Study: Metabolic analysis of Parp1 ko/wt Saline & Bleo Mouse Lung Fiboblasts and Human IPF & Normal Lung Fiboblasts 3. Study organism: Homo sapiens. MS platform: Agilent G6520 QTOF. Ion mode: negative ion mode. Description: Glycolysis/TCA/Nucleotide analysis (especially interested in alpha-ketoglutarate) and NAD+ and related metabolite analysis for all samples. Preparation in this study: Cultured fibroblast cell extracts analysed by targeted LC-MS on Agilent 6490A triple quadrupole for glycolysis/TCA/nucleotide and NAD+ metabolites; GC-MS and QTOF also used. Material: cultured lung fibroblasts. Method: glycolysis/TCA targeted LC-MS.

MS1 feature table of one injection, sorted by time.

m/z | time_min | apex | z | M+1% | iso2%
748.942 | 11.69 | 1.5e3 | - | - | -
959.973 | 11.69 | 1.2e3 | 1 | 80 | -
716.943 | 11.69 | 1.1e3 | - | - | -
634.943 | 11.69 | 1.1e3 | - | - | -
460.936 | 11.69 | 1.0e3 | - | - | -
388.940 | 11.69 | 1.0e3 | - | - | -
389.114 | 11.69 | 9.4e2 | - | - | -
696.983 | 11.69 | 8.3e2 | - | - | -
115.076 | 11.69 | 8.3e2 | - | - | -
732.890 | 11.69 | 7.4e2 | - | - | -
528.982 | 11.71 | 3.0e3 | - | - | -
584.941 | 11.71 | 2.5e3 | - | - | -
750.927 | 11.71 | 1.6e3 | - | - | -
363.983 | 11.71 | 1.4e3 | - | - | -
726.887 | 11.71 | 1.3e3 | - | - | -
774.935 | 11.71 | 1.1e3 | - | - | -
996.294 | 11.71 | 9.2e2 | - | - | -
455.011 | 11.71 | 8.5e2 | - | - | -
832.908 | 11.72 | 1.0e3 | - | - | -
364.895 | 11.72 | 7.6e2 | - | - | -
247.037 | 11.74 | 1.3e3 | - | - | -
200.971 | 11.74 | 1.1e3 | - | - | -
609.980 | 11.74 | 9.5e2 | - | - | -
402.975 | 11.76 | 2.6e3 | - | - | -
584.859 | 11.76 | 8.1e2 | - | - | -
171.101 | 11.76 | 7.2e2 | - | - | -
553.027 | 11.76 | 7.1e2 | - | - | -
552.032 | 11.77 | 2.4e3 | - | - | -
856.963 | 11.77 | 1.6e3 | - | - | -
322.967 | 11.77 | 1.5e3 | - | - | -
830.945 | 11.77 | 1.1e3 | - | - | -
404.971 | 11.77 | 1.1e3 | - | - | -
60.017 | 11.79 | 1.4e3 | - | - | -
610.900 | 11.79 | 1.2e3 | - | - | -
422.985 | 11.79 | 1.0e3 | - | - | -
591.013 | 11.79 | 9.3e2 | - | - | -
972.864 | 11.79 | 8.5e2 | - | - | -
798.034 | 11.79 | 8.3e2 | - | - | -
484.977 | 11.81 | 2.1e3 | - | - | -
774.950 | 11.81 | 1.2e3 | - | - | -
284.266 | 11.81 | 1.2e3 | - | - | -
610.982 | 11.82 | 2.0e3 | - | - | -
157.122 | 11.82 | 1.9e3 | - | - | -
59.084 | 11.82 | 1.2e3 | - | - | -
832.912 | 11.82 | 1.1e3 | - | - | -
378.932 | 11.82 | 1.0e3 | - | - | -
117.975 | 11.82 | 9.0e2 | - | - | -
446.980 | 11.84 | 3.1e3 | 1 | 17 | -
738.992 | 11.84 | 2.4e3 | - | - | -
526.902 | 11.84 | 1.6e3 | - | - | -
634.033 | 11.84 | 1.5e3 | - | - | -
878.972 | 11.84 | 1.3e3 | - | - | -
206.010 | 11.84 | 7.4e2 | - | - | -
797.009 | 11.86 | 2.2e3 | - | - | -
504.960 | 11.86 | 1.5e3 | - | - | -
854.951 | 11.86 | 1.4e3 | - | - | -
914.908 | 11.86 | 1.2e3 | - | - | -
750.911 | 11.86 | 1.2e3 | - | - | -
337.234 | 11.86 | 8.5e2 | - | - | -
959.981 | 11.87 | 1.7e3 | - | - | -
227.201 | 11.87 | 1.1e3 | - | - | -
462.927 | 11.87 | 8.8e2 | - | - | -
560.898 | 11.87 | 8.6e2 | - | - | -
938.940 | 11.87 | 8.0e2 | - | - | -
648.904 | 11.87 | 7.5e2 | - | - | -
256.932 | 11.89 | 1.4e3 | - | - | -
672.944 | 11.89 | 1.1e3 | - | - | -
591.021 | 11.89 | 1.1e3 | - | - | -
281.065 | 11.89 | 8.7e2 | - | - | -
657.996 | 11.89 | 8.6e2 | - | - | -
253.215 | 11.89 | 7.8e2 | - | - | -
378.928 | 11.91 | 1.1e3 | - | - | -
528.900 | 11.91 | 1.0e3 | - | - | -
388.935 | 11.92 | 8.1e2 | - | - | -
857.975 | 11.94 | 1.2e3 | - | - | -
566.982 | 11.94 | 9.3e2 | - | - | -
89.023 | 11.94 | 8.2e2 | - | - | -
281.982 | 11.94 | 7.8e2 | - | - | -
724.883 | 11.94 | 7.6e2 | - | - | -
912.909 | 11.94 | 7.6e2 | - | - | -
422.944 | 11.96 | 1.7e3 | - | - | -
856.956 | 11.96 | 1.5e3 | - | - | -
307.024 | 11.96 | 1.2e3 | - | - | -
455.012 | 11.96 | 8.4e2 | - | - | -
143.021 | 11.97 | 2.6e3 | - | - | -
590.941 | 11.97 | 1.3e3 | - | - | -
363.984 | 11.97 | 1.1e3 | - | - | -
387.199 | 11.97 | 8.2e2 | - | - | -
632.950 | 11.99 | 2.7e3 | - | - | -
509.019 | 11.99 | 2.6e3 | - | - | -
550.947 | 11.99 | 2.6e3 | - | - | -
389.030 | 11.99 | 1.2e3 | - | - | -
121.033 | 11.99 | 8.9e2 | - | - | -
642.891 | 11.99 | 8.8e2 | - | - | -
584.856 | 11.99 | 8.7e2 | - | - | -
508.939 | 11.99 | 8.0e2 | - | - | -
978.967 | 11.99 | 7.7e2 | - | - | -
692.960 | 12.01 | 1.6e3 | - | - | -
419.066 | 12.01 | 1.1e3 | - | - | -
470.942 | 12.01 | 9.6e2 | - | - | -
115.075 | 12.01 | 7.9e2 | - | - | -
339.027 | 12.01 | 7.2e2 | - | - | -
656.991 | 12.02 | 2.8e3 | - | - | -
258.928 | 12.02 | 9.6e2 | - | - | -
879.033 | 12.02 | 9.1e2 | - | - | -
972.868 | 12.02 | 7.4e2 | - | - | -
881.017 | 12.04 | 2.2e3 | - | - | -
672.942 | 12.04 | 1.0e3 | - | - | -
171.137 | 12.04 | 9.3e2 | - | - | -
471.028 | 12.04 | 9.3e2 | - | - | -
730.892 | 12.04 | 8.4e2 | - | - | -
486.972 | 12.04 | 7.8e2 | - | - | -
386.942 | 12.06 | 2.8e3 | - | - | -
820.991 | 12.06 | 1.6e3 | - | - | -
902.976 | 12.06 | 1.1e3 | - | - | -
478.894 | 12.06 | 7.6e2 | - | - | -
263.012 | 12.07 | 3.1e3 | - | - | -
225.095 | 12.07 | 1.5e3 | - | - | -
755.978 | 12.07 | 1.1e3 | - | - | -
832.907 | 12.07 | 9.3e2 | - | - | -
806.230 | 12.07 | 8.8e2 | - | - | -
460.931 | 12.07 | 8.7e2 | - | - | -
648.894 | 12.07 | 8.6e2 | - | - | -
299.005 | 12.07 | 8.5e2 | - | - | -
217.006 | 12.09 | 3.4e3 | - | - | -
404.973 | 12.09 | 1.0e3 | - | - | -
830.946 | 12.09 | 9.7e2 | - | - | -
693.966 | 12.09 | 7.3e2 | - | - | -
127.001 | 12.11 | 2.1e3 | - | - | -
820.982 | 12.11 | 1.4e3 | - | - | -
798.938 | 12.11 | 7.3e2 | - | - | -
550.946 | 12.12 | 2.9e3 | 1 | 17 | 41
502.939 | 12.12 | 1.9e3 | - | - | -
171.028 | 12.12 | 1.7e3 | - | - | -
504.989 | 12.12 | 1.1e3 | - | - | -
716.937 | 12.12 | 1.0e3 | - | - | -
380.924 | 12.12 | 8.3e2 | - | - | -
130.087 | 12.12 | 7.6e2 | - | - | -
117.975 | 12.12 | 7.2e2 | - | - | -
363.064 | 12.14 | 2.1e3 | - | - | -
388.939 | 12.14 | 1.2e3 | - | - | -
422.988 | 12.14 | 1.1e3 | - | - | -
528.899 | 12.14 | 9.6e2 | - | - | -
830.907 | 12.14 | 9.5e2 | - | - | -
696.983 | 12.14 | 9.4e2 | - | - | -
291.006 | 12.14 | 8.3e2 | - | - | -
177.038 | 12.14 | 8.1e2 | - | - | -
492.987 | 12.16 | 3.1e3 | - | - | -
468.944 | 12.16 | 2.3e3 | - | - | -
258.984 | 12.16 | 8.2e2 | - | - | -
967.998 | 12.17 | 1.1e3 | - | - | -
235.181 | 12.17 | 1.0e3 | - | - | -
334.128 | 12.17 | 7.6e2 | - | - | -
796.946 | 12.19 | 1.7e3 | - | - | -
797.031 | 12.19 | 1.5e3 | - | - | -
666.940 | 12.19 | 1.4e3 | - | - | -
634.033 | 12.19 | 1.3e3 | - | - | -
772.956 | 12.19 | 1.2e3 | - | - | -
808.872 | 12.19 | 8.5e2 | - | - | -
171.101 | 12.19 | 7.5e2 | - | - | -
504.958 | 12.21 | 1.3e3 | - | - | -
389.026 | 12.21 | 1.0e3 | - | - | -
262.063 | 12.21 | 8.0e2 | - | - | -
337.233 | 12.21 | 7.3e2 | - | - | -
346.017 | 12.22 | 1.0e3 | - | - | -
271.084 | 12.22 | 9.8e2 | - | - | -
984.003 | 12.22 | 9.7e2 | - | - | -
470.941 | 12.22 | 8.8e2 | - | - | -
480.939 | 12.22 | 8.3e2 | - | - | -
281.066 | 12.22 | 7.7e2 | - | - | -
614.982 | 12.24 | 1.4e3 | 1 | 31 | -
812.900 | 12.24 | 7.6e2 | - | - | -
724.888 | 12.24 | 7.3e2 | - | - | -
263.051 | 12.26 | 2.6e3 | - | - | -
322.966 | 12.26 | 1.3e3 | - | - | -
532.980 | 12.26 | 1.1e3 | - | - | -
200.971 | 12.26 | 7.3e2 | - | - | -
121.031 | 12.27 | 9.3e2 | - | - | -
217.113 | 12.27 | 8.1e2 | - | - | -
715.030 | 12.29 | 2.3e3 | - | - | -
446.983 | 12.29 | 1.8e3 | - | - | -
322.969 | 12.29 | 1.3e3 | - | - | -
470.098 | 12.29 | 9.3e2 | - | - | -
668.934 | 12.29 | 8.2e2 | - | - | -
1033.989 | 12.31 | 1.2e3 | - | - | -
255.106 | 12.31 | 1.0e3 | - | - | -
192.985 | 12.31 | 9.1e2 | - | - | -
165.039 | 12.32 | 9.4e2 | - | - | -
235.180 | 12.32 | 9.0e2 | - | - | -
487.286 | 12.32 | 7.6e2 | - | - | -
320.971 | 12.34 | 3.3e3 | - | - | -
193.053 | 12.34 | 2.6e3 | - | - | -
263.053 | 12.34 | 2.5e3 | - | - | -
257.047 | 12.34 | 1.2e3 | - | - | -
939.991 | 12.34 | 7.7e2 | - | - | -
881.020 | 12.36 | 1.9e3 | - | - | -
298.922 | 12.36 | 7.7e2 | - | - | -
650.900 | 12.36 | 7.2e2 | - | - | -
420.935 | 12.37 | 1.5e3 | - | - | -
584.933 | 12.37 | 1.4e3 | - | - | -
362.898 | 12.39 | 1.1e3 | - | - | -
508.937 | 12.39 | 1.0e3 | - | - | -
566.902 | 12.39 | 7.4e2 | - | - | -
337.235 | 12.39 | 7.4e2 | - | - | -
533.090 | 12.41 | 1.8e3 | 1 | 30 | -
173.104 | 12.41 | 1.7e3 | - | - | -
208.070 | 12.41 | 9.1e2 | - | - | -
261.057 | 12.42 | 1.2e3 | - | - | -
271.085 | 12.42 | 8.5e2 | - | - | -
247.040 | 12.44 | 2.4e3 | - | - | -
241.216 | 12.44 | 1.5e3 | - | - | -
279.232 | 12.44 | 7.4e2 | - | - | -
246.048 | 12.46 | 1.5e3 | - | - | -
470.103 | 12.46 | 8.8e2 | - | - | -
726.875 | 12.46 | 8.0e2 | - | - | -
299.008 | 12.46 | 7.8e2 | - | - | -
468.110 | 12.47 | 1.8e3 | - | - | -
192.983 | 12.47 | 9.2e2 | - | - | -
253.218 | 12.47 | 8.7e2 | - | - | -
586.939 | 12.47 | 7.5e2 | - | - | -
608.971 | 12.49 | 1.9e3 | - | - | -
450.978 | 12.49 | 9.2e2 | - | - | -
856.959 | 12.49 | 8.5e2 | - | - | -
504.960 | 12.49 | 8.2e2 | - | - | -
566.896 | 12.49 | 7.7e2 | - | - | -
328.983 | 12.51 | 3.2e3 | - | - | -
632.945 | 12.51 | 1.8e3 | - | - | -
584.930 | 12.51 | 1.0e3 | - | - | -
470.098 | 12.51 | 8.8e2 | - | - | -
528.903 | 12.51 | 7.7e2 | - | - | -
281.064 | 12.52 | 9.0e2 | - | - | -
364.894 | 12.52 | 7.4e2 | - | - | -
225.085 | 12.54 | 2.0e3 | - | - | -
203.102 | 12.54 | 2.0e3 | - | - | -
608.900 | 12.54 | 1.1e3 | - | - | -
249.037 | 12.56 | 1.4e3 | - | - | -
608.986 | 12.56 | 1.4e3 | - | - | -
420.944 | 12.56 | 1.3e3 | - | - | -
130.085 | 12.56 | 9.5e2 | - | - | -
298.924 | 12.56 | 8.1e2 | - | - | -
340.993 | 12.57 | 9.9e2 | - | - | -
460.929 | 12.57 | 8.1e2 | - | - | -
152.996 | 12.59 | 7.9e2 | - | - | -
827.977 | 12.59 | 7.7e2 | - | - | -
154.942 | 12.62 | 9.1e2 | - | - | -
984.018 | 12.64 | 9.6e2 | - | - | -
344.930 | 12.64 | 9.3e2 | - | - | -
143.107 | 12.66 | 9.6e2 | - | - | -
584.944 | 12.66 | 9.2e2 | - | - | -
422.992 | 12.66 | 7.5e2 | - | - | -
419.063 | 12.67 | 1.4e3 | 1 | 27 | -
340.931 | 12.67 | 1.2e3 | - | - | -
258.983 | 12.67 | 7.6e2 | - | - | -
263.012 | 12.69 | 2.2e3 | - | - | -
304.938 | 12.69 | 2.1e3 | - | - | -
280.894 | 12.69 | 1.1e3 | - | - | -
426.937 | 12.69 | 8.8e2 | - | - | -
738.993 | 12.69 | 8.5e2 | - | - | -
227.202 | 12.69 | 8.0e2 | - | - | -
409.048 | 12.72 | 1.5e3 | - | - | -
171.054 | 12.72 | 8.5e2 | - | - | -
327.045 | 12.74 | 3.3e3 | - | - | -
303.002 | 12.74 | 1.7e3 | - | - | -
363.066 | 12.74 | 1.3e3 | - | - | -
491.050 | 12.74 | 8.9e2 | - | - | -
179.055 | 12.76 | 1.7e3 | - | - | -
484.976 | 12.76 | 1.3e3 | - | - | -
391.070 | 12.76 | 9.1e2 | - | - | -
152.994 | 12.76 | 8.0e2 | - | - | -
261.059 | 12.77 | 1.1e3 | - | - | -
171.013 | 12.77 | 9.5e2 | - | - | -
256.237 | 12.79 | 1.7e3 | - | - | -
322.965 | 12.79 | 1.2e3 | - | - | -
656.986 | 12.79 | 1.1e3 | - | - | -
224.025 | 12.81 | 9.2e2 | - | - | -
296.925 | 12.81 | 9.1e2 | - | - | -
282.977 | 12.82 | 1.2e3 | - | - | -
632.948 | 12.82 | 1.1e3 | - | - | -
959.994 | 12.84 | 2.7e3 | - | - | -
322.968 | 12.84 | 1.1e3 | - | - | -
856.974 | 12.86 | 8.9e2 | - | - | -
247.038 | 12.87 | 1.6e3 | - | - | -
281.247 | 12.87 | 1.3e3 | - | - | -
378.106 | 12.87 | 9.4e2 | - | - | -
256.928 | 12.87 | 8.5e2 | - | - | -
364.894 | 12.87 | 7.6e2 | - | - | -
468.944 | 12.89 | 1.5e3 | - | - | -
984.008 | 12.89 | 1.2e3 | - | - | -
422.935 | 12.89 | 8.0e2 | - | - | -
200.972 | 12.89 | 7.7e2 | - | - | -
470.033 | 12.89 | 7.4e2 | - | - | -
286.059 | 12.91 | 1.3e3 | - | - | -
1042.034 | 12.91 | 1.3e3 | - | - | -
261.062 | 12.91 | 9.3e2 | - | - | -
378.101 | 12.91 | 9.3e2 | - | - | -
121.032 | 12.91 | 7.3e2 | - | - | -
437.073 | 12.92 | 2.0e3 | 1 | 20 | -
171.055 | 12.92 | 7.5e2 | - | - | -
307.063 | 12.94 | 9.3e2 | - | - | -
378.237 | 12.96 | 7.5e2 | - | - | -
263.051 | 12.97 | 1.3e3 | - | - | -
509.018 | 12.97 | 1.0e3 | - | - | -
469.094 | 12.99 | 1.6e3 | - | - | -
154.944 | 13.01 | 9.6e2 | - | - | -
296.927 | 13.01 | 8.9e2 | - | - | -
284.264 | 13.02 | 8.9e2 | - | - | -
366.055 | 13.02 | 8.5e2 | - | - | -
426.930 | 13.02 | 7.2e2 | - | - | -
143.106 | 13.04 | 1.3e3 | - | - | -
124.987 | 13.04 | 9.0e2 | - | - | -
532.978 | 13.04 | 7.8e2 | - | - | -
390.099 | 13.06 | 1.3e3 | - | - | -
121.032 | 13.06 | 9.9e2 | - | - | -
174.014 | 13.07 | 2.6e3 | - | - | -
284.268 | 13.07 | 1.2e3 | - | - | -
344.936 | 13.07 | 7.7e2 | - | - | -
282.891 | 13.09 | 8.6e2 | - | - | -
309.101 | 13.09 | 7.6e2 | - | - | -
253.218 | 13.09 | 7.5e2 | - | - | -
192.023 | 13.11 | 8.9e2 | - | - | -
147.029 | 13.12 | 2.2e3 | - | - | -
246.980 | 13.14 | 3.4e3 | - | - | -
255.010 | 13.14 | 2.1e3 | - | - | -
361.009 | 13.14 | 1.2e3 | - | - | -
286.974 | 13.14 | 1.1e3 | - | - | -
306.026 | 13.14 | 8.5e2 | - | - | -
258.988 | 13.16 | 8.5e2 | - | - | -
246.897 | 13.16 | 7.1e2 | - | - | -
85.029 | 13.17 | 2.2e3 | - | - | -
257.029 | 13.17 | 1.6e3 | - | - | -
73.029 | 13.17 | 1.0e3 | - | - | -
156.968 | 13.17 | 1.0e3 | - | - | -
157.010 | 13.17 | 8.9e2 | - | - | -
299.002 | 13.17 | 8.5e2 | - | - | -
102.019 | 13.19 | 1.6e3 | - | - | -
263.013 | 13.19 | 1.5e3 | - | - | -
83.013 | 13.19 | 1.2e3 | - | - | -
368.974 | 13.19 | 1.0e3 | - | - | -
101.022 | 13.19 | 9.8e2 | - | - | -
290.943 | 13.19 | 7.9e2 | - | - | -
158.962 | 13.19 | 7.4e2 | - | - | -
347.022 | 13.21 | 1.9e3 | - | - | -
337.008 | 13.21 | 1.7e3 | - | - | -
194.988 | 13.21 | 1.0e3 | - | - | -
232.983 | 13.22 | 1.8e3 | - | - | -
234.981 | 13.22 | 1.2e3 | - | - | -
262.929 | 13.22 | 8.2e2 | - | - | -
344.929 | 13.22 | 8.0e2 | - | - | -
349.037 | 13.22 | 8.0e2 | - | - | -
145.013 | 13.24 | 3.2e3 | - | - | -
157.005 | 13.24 | 7.3e2 | - | - | -
233.024 | 13.26 | 1.5e3 | - | - | -
71.014 | 13.26 | 1.0e3 | - | - | -
258.984 | 13.26 | 9.9e2 | - | - | -
352.947 | 13.26 | 7.2e2 | - | - | -
340.992 | 13.27 | 7.8e2 | - | - | -
209.988 | 13.29 | 1.3e3 | - | - | -
361.006 | 13.29 | 9.2e2 | - | - | -
273.035 | 13.31 | 1.4e3 | - | - | -
130.087 | 13.32 | 9.5e2 | - | - | -
171.100 | 13.32 | 8.9e2 | - | - | -
328.901 | 13.32 | 8.1e2 | - | - | -
780.025 | 13.34 | 1.5e3 | - | - | -
320.970 | 13.34 | 1.2e3 | - | - | -
908.051 | 13.36 | 2.0e3 | 1 | 28 | -
406.095 | 13.36 | 1.0e3 | - | - | -
346.072 | 13.36 | 7.5e2 | - | - | -
427.012 | 13.37 | 8.3e2 | - | - | -
262.930 | 13.37 | 7.9e2 | - | - | -
227.199 | 13.39 | 1.3e3 | - | - | -
382.050 | 13.39 | 1.0e3 | - | - | -
241.214 | 13.39 | 1.0e3 | - | - | -
238.885 | 13.41 | 9.7e2 | - | - | -
270.944 | 13.41 | 8.8e2 | - | - | -
256.853 | 13.41 | 8.3e2 | - | - | -
337.234 | 13.41 | 7.5e2 | - | - | -
246.897 | 13.42 | 1.2e3 | - | - | -
328.898 | 13.42 | 8.0e2 | - | - | -
299.003 | 13.42 | 7.8e2 | - | - | -
116.035 | 13.42 | 7.6e2 | - | - | -
224.933 | 13.42 | 7.4e2 | - | - | -
352.861 | 13.46 | 7.5e2 | - | - | -
240.880 | 13.46 | 7.4e2 | - | - | -
723.495 | 13.47 | 3.0e3 | 1 | 43 | -
198.968 | 13.47 | 1.1e3 | - | - | -
747.496 | 13.47 | 9.8e2 | - | - | -
130.085 | 13.47 | 9.8e2 | - | - | -
344.929 | 13.47 | 9.6e2 | - | - | -
285.101 | 13.47 | 9.1e2 | - | - | -
280.893 | 13.47 | 7.8e2 | - | - | -
469.025 | 13.47 | 7.3e2 | - | - | -
270.940 | 13.49 | 7.2e2 | - | - | -
721.479 | 13.51 | 2.4e3 | - | - | -
258.847 | 13.51 | 1.1e3 | - | - | -
188.938 | 13.51 | 1.1e3 | - | - | -
261.058 | 13.51 | 7.1e2 | - | - | -
281.248 | 13.54 | 1.5e3 | - | - | -
722.486 | 13.56 | 1.6e3 | - | - | -
154.942 | 13.57 | 1.6e3 | - | - | -
171.136 | 13.59 | 1.0e3 | - | - | -
